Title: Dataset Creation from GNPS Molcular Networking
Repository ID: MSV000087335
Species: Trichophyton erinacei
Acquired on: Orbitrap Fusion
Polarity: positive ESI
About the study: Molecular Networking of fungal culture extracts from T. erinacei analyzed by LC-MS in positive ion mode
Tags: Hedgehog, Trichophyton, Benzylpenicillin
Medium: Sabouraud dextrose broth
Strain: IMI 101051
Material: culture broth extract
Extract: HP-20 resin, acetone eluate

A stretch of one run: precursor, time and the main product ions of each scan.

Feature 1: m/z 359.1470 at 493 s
strong (>30%): 243.085 316.067 317.135 341.121
medium (5-30%): 297.074 244.083 342.282 281.113 323.060 269.133

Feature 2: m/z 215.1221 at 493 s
strong (>30%): 187.075 120.104
medium (5-30%): 170.040 188.106 68.062
weak (<5%): 70.030 120.887 170.935

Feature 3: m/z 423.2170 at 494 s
strong (>30%): 357.195 405.204
medium (5-30%): 279.159 387.170
weak (<5%): 406.244

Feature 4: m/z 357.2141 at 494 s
strong (>30%): 311.197 210.132 198.098
medium (5-30%): 312.136 171.103 164.166 244.106 175.124 199.110 143.111

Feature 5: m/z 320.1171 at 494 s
strong (>30%): 292.110 275.099
medium (5-30%): 120.042 293.024 275.917
weak (<5%): 274.159

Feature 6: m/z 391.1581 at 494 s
strong (>30%): 302.096 373.149
medium (5-30%): 363.164 374.154 372.156 318.143 274.157 303.016 345.235 362.133

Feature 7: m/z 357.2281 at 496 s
strong (>30%): 311.221 198.136 210.066 312.192
medium (5-30%): 244.050 171.066 164.085 175.093 199.062 211.038

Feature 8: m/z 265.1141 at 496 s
strong (>30%): 223.051 236.098 237.159 247.128 235.063 222.061 195.113 167.058
medium (5-30%): 211.066 238.029

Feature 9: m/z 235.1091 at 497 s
strong (>30%): 207.090
medium (5-30%): 208.090 206.078 218.121 235.109 190.178 179.128
weak (<5%): 166.992 219.173 151.063

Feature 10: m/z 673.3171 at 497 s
strong (>30%): 559.223 356.170
medium (5-30%): 531.236 560.231 357.190 503.220 488.216 242.140 655.275 532.249

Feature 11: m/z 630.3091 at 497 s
strong (>30%): 602.269 612.290 517.240
medium (5-30%): 502.276 603.229 431.231 559.218 585.253 318.170 613.301

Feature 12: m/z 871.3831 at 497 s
strong (>30%): 853.321 843.375 854.270
medium (5-30%): 758.233 743.261 554.278 656.299 672.328 517.267 559.231

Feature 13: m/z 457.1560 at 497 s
strong (>30%): 439.149 391.185
medium (5-30%): 313.129 392.116 440.109 438.410
weak (<5%): 421.195

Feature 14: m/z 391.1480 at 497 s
strong (>30%): 345.116 244.090 198.158 346.154
medium (5-30%): 171.058 245.042 199.113 143.104 175.125 128.086

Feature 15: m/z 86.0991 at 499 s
strong (>30%): 68.014
medium (5-30%): 69.024 57.997

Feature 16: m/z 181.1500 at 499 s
strong (>30%): 153.174
medium (5-30%): 70.034 113.121 136.129
weak (<5%): 154.110 68.043 124.108

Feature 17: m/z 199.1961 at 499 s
strong (>30%): 86.100 136.045 153.134
medium (5-30%): 171.155 154.159 181.161 143.070 137.058
weak (<5%): 68.008 172.065

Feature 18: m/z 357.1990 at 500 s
strong (>30%): 311.186 210.090 198.068
medium (5-30%): 312.167 244.066 171.119 164.095 199.056 175.050 211.057

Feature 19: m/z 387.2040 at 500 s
strong (>30%): 339.155 369.204 340.135 357.182 358.145
medium (5-30%): 370.173 359.144 341.108 368.206 360.200

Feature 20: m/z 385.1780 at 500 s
strong (>30%): 367.155 368.170 358.195 241.172 369.129 340.053 319.213 357.109 256.052 342.218

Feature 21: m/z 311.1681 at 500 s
strong (>30%): 175.082 164.088 198.149 147.108
medium (5-30%): 176.067 165.073 120.079 171.115 199.090
weak (<5%): 188.149

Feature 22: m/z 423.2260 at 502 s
strong (>30%): 357.155 405.183
medium (5-30%): 279.195 387.154 406.094 358.143

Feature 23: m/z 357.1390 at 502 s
strong (>30%): 311.185 198.096 210.167
medium (5-30%): 312.177 171.113 244.107 164.039 175.066 199.100 143.095

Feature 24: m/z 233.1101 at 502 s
strong (>30%): 120.089 86.071 203.088
medium (5-30%): 204.055 215.096 161.014 170.068 188.105 133.063 187.122

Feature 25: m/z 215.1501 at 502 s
strong (>30%): 120.086 187.126
medium (5-30%): 170.124 188.139 68.003
weak (<5%): 70.036 121.069 158.086

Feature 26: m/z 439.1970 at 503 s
strong (>30%): 391.154 421.178
medium (5-30%): 422.194 392.136 403.133 411.152 404.150
weak (<5%): 373.142 420.224 374.150

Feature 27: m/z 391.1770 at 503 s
strong (>30%): 345.134 244.111 198.117 346.112
medium (5-30%): 245.083 171.137 199.074 143.042 128.009 174.936

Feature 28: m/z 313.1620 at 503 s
strong (>30%): 120.107
medium (5-30%): 166.070 267.155 121.109 239.185 295.020 103.015
weak (<5%): 296.147 228.206 268.072

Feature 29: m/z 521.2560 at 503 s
strong (>30%): 503.241 408.183 478.246 493.303 409.101 477.163 504.189
medium (5-30%): 494.228 464.232 479.188

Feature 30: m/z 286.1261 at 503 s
strong (>30%): 155.047 127.093
medium (5-30%): 132.040 211.041
weak (<5%): 156.024 267.060 116.067

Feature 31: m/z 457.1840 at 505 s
strong (>30%): 439.186 391.166
medium (5-30%): 313.208 440.144 392.154
weak (<5%): 421.165 438.404

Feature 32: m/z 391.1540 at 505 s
strong (>30%): 244.155 345.145 198.062 346.210
medium (5-30%): 171.042 245.102 143.090 199.044 128.042 175.002

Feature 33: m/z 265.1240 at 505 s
strong (>30%): 223.123 235.094 237.093 247.088 222.145 236.050 195.063 238.037
medium (5-30%): 211.103 248.089

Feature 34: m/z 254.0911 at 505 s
strong (>30%): 157.077 185.145
medium (5-30%): 226.185 235.213 130.006 158.065 236.161 236.992
weak (<5%): 208.142 186.015

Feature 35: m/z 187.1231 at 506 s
strong (>30%): 170.102 160.075
medium (5-30%): 146.019 120.091 70.014 159.064 171.162 144.042
weak (<5%): 168.106 160.934

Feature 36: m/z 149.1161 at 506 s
strong (>30%): 121.133 134.015 122.116
medium (5-30%): 107.996 131.937 106.980 133.070 95.105 92.956
weak (<5%): 120.159

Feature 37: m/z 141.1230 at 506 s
strong (>30%): 113.120 70.016
medium (5-30%): 114.132 98.114 125.047 115.043 57.996 123.062 96.877 84.062

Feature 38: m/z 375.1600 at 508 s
strong (>30%): 346.168 218.106 347.135 357.104 272.134 228.194
medium (5-30%): 300.147 358.154 243.147 273.095

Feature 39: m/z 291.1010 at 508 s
strong (>30%): 273.053 272.069 263.105 166.048 245.101 262.137
medium (5-30%): 248.052 244.125 274.079 217.042

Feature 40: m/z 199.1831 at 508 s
strong (>30%): 86.053 136.134 153.141
medium (5-30%): 171.148 181.139 153.994 143.004 172.153
weak (<5%): 137.024 68.018

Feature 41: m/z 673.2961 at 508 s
strong (>30%): 356.173 559.179
medium (5-30%): 531.257 560.153 503.229 357.247 242.172 488.189 655.221 532.290

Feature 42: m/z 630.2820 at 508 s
strong (>30%): 602.264 612.308 517.187
medium (5-30%): 585.208 502.218 603.293 559.473 431.182 335.099 318.043

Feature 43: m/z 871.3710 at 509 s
strong (>30%): 853.343 843.335
medium (5-30%): 758.391 854.432 743.318 844.322 517.287 656.372 554.363 672.502

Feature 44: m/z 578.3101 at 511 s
strong (>30%): 560.283 550.292 534.268 465.216 561.282
medium (5-30%): 551.281 447.211 535.185 436.218 521.309

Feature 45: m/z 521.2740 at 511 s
strong (>30%): 493.197 408.244 503.315
medium (5-30%): 477.220 379.127 494.214 409.311 419.162 476.200 504.254

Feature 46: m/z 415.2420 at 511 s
strong (>30%): 133.113 177.079 327.209 371.179 221.179 309.155
medium (5-30%): 265.122 397.185 339.168 257.104

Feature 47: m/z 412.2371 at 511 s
strong (>30%): 395.164 394.247 384.166 367.219
medium (5-30%): 266.205 385.250 341.214 238.102 230.077 352.074

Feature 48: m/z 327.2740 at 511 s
strong (>30%): 253.206 310.190
medium (5-30%): 239.190 254.230 197.175 242.103 311.243 225.283 214.169
weak (<5%): 309.282

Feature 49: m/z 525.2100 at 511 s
strong (>30%): 507.196 497.221 506.214 489.117 508.187 440.224 498.228
medium (5-30%): 381.129 501.716 412.117

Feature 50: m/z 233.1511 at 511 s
strong (>30%): 203.073 120.093 86.042 173.035 204.077
medium (5-30%): 214.996 188.078 170.138 160.975 187.056

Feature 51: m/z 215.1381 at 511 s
strong (>30%): 120.122 187.183
medium (5-30%): 170.216 188.129 68.007
weak (<5%): 70.059 198.104 121.118 197.228

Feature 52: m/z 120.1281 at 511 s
strong (>30%): 103.114

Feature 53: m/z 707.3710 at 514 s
strong (>30%): 383.155 440.170 592.265
medium (5-30%): 286.177 422.212 593.293 384.294 441.090 535.244 325.139

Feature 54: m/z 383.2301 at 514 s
strong (>30%): 286.182
medium (5-30%): 173.161 287.141 211.140 171.050 268.122 296.068
weak (<5%): 116.072 142.093

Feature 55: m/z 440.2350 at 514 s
strong (>30%): 325.147 286.090 422.238
medium (5-30%): 326.207 287.049 268.178 383.193 423.161 154.912 171.072

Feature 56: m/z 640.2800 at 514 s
strong (>30%): 612.266 622.225 613.270
medium (5-30%): 472.246 543.268 569.345 623.305 498.062 444.169 415.185

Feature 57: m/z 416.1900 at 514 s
strong (>30%): 341.249 313.170
medium (5-30%): 242.079 342.109 314.063
weak (<5%): 171.072 243.148 246.205 387.113 398.213

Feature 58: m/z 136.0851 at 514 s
strong (>30%): 108.027 117.924 107.048
medium (5-30%): 109.099 94.065 93.013 117.082 53.948

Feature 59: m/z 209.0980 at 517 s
strong (>30%): 181.029
medium (5-30%): 199.094 86.091 191.108 164.050 163.160 182.110 192.134
weak (<5%): 180.090 168.006

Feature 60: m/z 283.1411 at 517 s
strong (>30%): 149.095 198.036 255.084 197.166 121.073 240.144
medium (5-30%): 177.070 163.150 265.043 168.002

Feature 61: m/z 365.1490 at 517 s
strong (>30%): 250.120
medium (5-30%): 268.098 347.148 337.130 348.167 346.175 251.116 336.137 338.155 222.116

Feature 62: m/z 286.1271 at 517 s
strong (>30%): 171.108 116.071
medium (5-30%): 189.095 173.145 143.054 115.152 172.049 266.951
weak (<5%): 268.232 280.048

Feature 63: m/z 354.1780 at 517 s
strong (>30%): 240.092 336.078 335.142
medium (5-30%): 310.109 282.123 179.197 292.120 283.067 311.907 183.083

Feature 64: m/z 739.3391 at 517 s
strong (>30%): 438.189 569.201 302.096 381.202 410.215 353.181
medium (5-30%): 570.141 359.137 551.254 439.113

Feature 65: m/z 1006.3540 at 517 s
strong (>30%): 650.255 987.440 988.365 970.308 969.328 794.273 707.304 989.348 940.368 509.173

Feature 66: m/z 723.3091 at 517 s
strong (>30%): 705.302 648.330
medium (5-30%): 706.284 695.320 696.383 535.237 592.179 553.289 610.287 677.258

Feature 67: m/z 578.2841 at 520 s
strong (>30%): 560.239 550.296 534.221 465.192 551.269
medium (5-30%): 561.336 436.186 447.173 535.293 464.291

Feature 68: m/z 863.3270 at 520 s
strong (>30%): 845.322 578.412 844.280 521.246 846.264 610.220 693.328
medium (5-30%): 675.309 553.202 560.312

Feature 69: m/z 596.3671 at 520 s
strong (>30%): 578.243
medium (5-30%): 579.303 568.363
weak (<5%): 465.157 534.090 553.237 495.338 535.367 561.219 386.097

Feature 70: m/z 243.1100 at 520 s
strong (>30%): 172.057 198.102 200.079
medium (5-30%): 226.079 216.113 173.146 199.042 215.046 201.078
weak (<5%): 226.919

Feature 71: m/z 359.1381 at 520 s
strong (>30%): 244.126 243.075
medium (5-30%): 245.146 341.158 340.037 330.102 316.038 297.994 315.117
weak (<5%): 314.123

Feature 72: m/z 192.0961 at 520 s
strong (>30%): 164.089 173.179 163.165
medium (5-30%): 133.144 149.093 174.112 150.054 148.013 131.082 105.999

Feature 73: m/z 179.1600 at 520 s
strong (>30%): 151.096 150.129
medium (5-30%): 70.059 80.014 151.976 136.067 137.066 82.065 161.872 162.912

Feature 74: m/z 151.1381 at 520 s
strong (>30%): 133.086 122.157 134.036 106.946
medium (5-30%): 139.154 95.026 70.999 80.015 136.138 91.012

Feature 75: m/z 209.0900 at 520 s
strong (>30%): 181.116
medium (5-30%): 164.105 86.087 191.118 180.223 182.044 168.162 199.085 192.067 163.177

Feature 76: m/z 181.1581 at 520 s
strong (>30%): 153.079 86.112 154.060
medium (5-30%): 70.008 113.131 68.007 136.107
weak (<5%): 154.975 125.028 112.066

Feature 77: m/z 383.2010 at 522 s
strong (>30%): 286.104
medium (5-30%): 173.059 287.124 171.078
weak (<5%): 268.166 296.025 116.040 280.109 211.114

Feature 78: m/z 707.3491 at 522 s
strong (>30%): 383.227 440.196 592.298
medium (5-30%): 384.181 286.250 325.163 441.303 593.229 422.203 535.184

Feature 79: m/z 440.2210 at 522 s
strong (>30%): 286.140 325.134 422.106
medium (5-30%): 326.137 171.041 383.173 287.117 268.006 250.067 155.075

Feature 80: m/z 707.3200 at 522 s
strong (>30%): 383.186 440.209 592.257 384.209
medium (5-30%): 286.104 422.192 593.243 325.254 441.145 689.249

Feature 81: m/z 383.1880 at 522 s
strong (>30%): 286.125
medium (5-30%): 287.046 173.102 171.040 268.174 116.043
weak (<5%): 211.200 296.016 280.199 364.144

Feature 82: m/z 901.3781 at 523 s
strong (>30%): 883.378 884.360 873.284 865.338 802.415
medium (5-30%): 866.361 788.136 803.308 731.191 855.538

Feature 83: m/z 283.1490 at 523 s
strong (>30%): 239.076 235.091
medium (5-30%): 265.049 211.117 240.043 247.106 223.115 236.101 266.011
weak (<5%): 248.031

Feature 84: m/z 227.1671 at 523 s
strong (>30%): 199.162
weak (<5%): 200.042

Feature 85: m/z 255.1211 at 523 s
strong (>30%): 212.172 227.116 228.088
medium (5-30%): 213.188 238.093 224.954 237.200 226.137 199.114 187.950

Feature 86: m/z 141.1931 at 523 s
strong (>30%): 124.119
weak (<5%): 70.020

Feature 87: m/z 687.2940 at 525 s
strong (>30%): 669.289 659.276
medium (5-30%): 670.238 559.218 488.209 660.258 517.242 375.134
weak (<5%): 540.256 472.207

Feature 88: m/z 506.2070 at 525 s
strong (>30%): 318.083
medium (5-30%): 189.072 336.100 319.078 171.093 431.125
weak (<5%): 290.074 488.284 337.146 432.090

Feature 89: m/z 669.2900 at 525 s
strong (>30%): 651.294 641.319 556.213 652.258
medium (5-30%): 393.151 468.211 642.303 411.155 541.178 506.252

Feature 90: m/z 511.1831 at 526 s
strong (>30%): 493.227 492.210 483.209 482.192 475.230
medium (5-30%): 445.135 474.132 494.153 444.180 339.062

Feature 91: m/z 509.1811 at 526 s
strong (>30%): 491.100 490.180 481.219 464.176 413.109 492.220
medium (5-30%): 482.169 465.124 473.093 480.146

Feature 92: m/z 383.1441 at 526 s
strong (>30%): 183.177 211.157 268.163 311.171
medium (5-30%): 286.155 355.174 184.185 212.136 269.122 312.177

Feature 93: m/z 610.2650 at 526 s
strong (>30%): 591.256 592.206 593.158 573.193
medium (5-30%): 582.258 574.184 400.105 575.157 594.302 565.202

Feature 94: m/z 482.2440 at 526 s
strong (>30%): 464.221 337.174 365.212 436.266 454.262 384.197
medium (5-30%): 383.243 455.479 465.201 338.140

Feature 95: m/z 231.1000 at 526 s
strong (>30%): 185.055 159.125
medium (5-30%): 195.035 187.100 186.054 203.141 130.127 188.113 213.066
weak (<5%): 160.127

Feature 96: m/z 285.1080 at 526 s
strong (>30%): 185.053
medium (5-30%): 267.094 268.115 201.092 186.113 242.009 241.102
weak (<5%): 257.125 187.077 255.999

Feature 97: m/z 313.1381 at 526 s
strong (>30%): 185.038 243.033 206.153 231.046 168.097 269.107 267.143
medium (5-30%): 284.163 285.191 268.057

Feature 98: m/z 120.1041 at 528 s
strong (>30%): 93.130 102.959
medium (5-30%): 103.946 90.988
weak (<5%): 94.080 112.899 114.948

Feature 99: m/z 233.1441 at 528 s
strong (>30%): 170.122 120.046 86.083 188.091 187.148 215.119
medium (5-30%): 205.124 144.116 68.027 171.070

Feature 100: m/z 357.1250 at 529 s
strong (>30%): 243.123
medium (5-30%): 244.110 339.115 297.106 314.156
weak (<5%): 283.060 298.066 340.085

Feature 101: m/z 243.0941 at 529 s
strong (>30%): 172.075 200.043 198.093
medium (5-30%): 226.014 199.007 173.105 216.027 201.040 214.001
weak (<5%): 227.033

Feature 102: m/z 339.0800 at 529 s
strong (>30%): 243.107 296.124 268.094
medium (5-30%): 296.862 278.067 321.216 244.071 269.051 293.124 96.995

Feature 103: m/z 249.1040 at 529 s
strong (>30%): 186.107
medium (5-30%): 120.140 231.124 204.146 187.098
weak (<5%): 232.075

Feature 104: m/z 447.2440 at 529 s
strong (>30%): 328.199 419.237
medium (5-30%): 401.247 429.130 300.150 316.185 329.259 430.152 420.211 402.155

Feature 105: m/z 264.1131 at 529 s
strong (>30%): 249.093 219.106 247.152 220.129 221.146 262.080
medium (5-30%): 248.157 218.025 246.058 235.230

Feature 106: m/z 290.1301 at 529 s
strong (>30%): 262.156 272.140 261.113 273.199 263.043
medium (5-30%): 245.082 247.016 181.055 206.193 271.044

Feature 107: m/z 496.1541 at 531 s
strong (>30%): 478.183 430.163
medium (5-30%): 460.220 352.162 477.126 479.080
weak (<5%): 442.197 467.180

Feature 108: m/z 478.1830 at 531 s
strong (>30%): 430.138 460.183 442.180
medium (5-30%): 461.160 431.198 443.195
weak (<5%): 313.110 386.218 459.182 450.148

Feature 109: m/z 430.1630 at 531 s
strong (>30%): 283.105 210.098 384.099
medium (5-30%): 413.145 198.086 401.158 412.275 284.082 385.114 244.029

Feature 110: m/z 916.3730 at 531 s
strong (>30%): 880.381 596.243
medium (5-30%): 850.285 568.259 898.304 881.315 862.360 879.372 897.336 566.262

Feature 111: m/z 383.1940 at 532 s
strong (>30%): 286.163
medium (5-30%): 287.085 173.115 268.114 296.169 171.043
weak (<5%): 211.133 116.126 365.155 141.991

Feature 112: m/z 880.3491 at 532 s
strong (>30%): 596.217 568.234 862.274
medium (5-30%): 483.139 766.335 313.078 550.193 285.137 597.288 748.136

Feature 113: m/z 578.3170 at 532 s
strong (>30%): 560.282 550.318 534.251 465.264 561.261
medium (5-30%): 551.300 436.243 368.137 521.260 535.256

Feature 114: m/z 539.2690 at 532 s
strong (>30%): 521.281
medium (5-30%): 522.256 511.289 495.258
weak (<5%): 408.179 477.435 512.207 503.283 329.156 438.254

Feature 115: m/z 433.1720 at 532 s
strong (>30%): 415.090 416.131 314.167 414.111 405.126 404.160 406.204
medium (5-30%): 388.169 370.187 386.411

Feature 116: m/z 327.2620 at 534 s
strong (>30%): 253.159 310.182
medium (5-30%): 242.188 239.159 225.213 214.209 197.105 254.164 311.183
weak (<5%): 309.229

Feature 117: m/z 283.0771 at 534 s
strong (>30%): 239.087 235.073
medium (5-30%): 247.090 211.109 265.129 240.042 223.087 236.073 266.077 248.131

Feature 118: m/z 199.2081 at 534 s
strong (>30%): 86.062
weak (<5%): 193.012 87.039
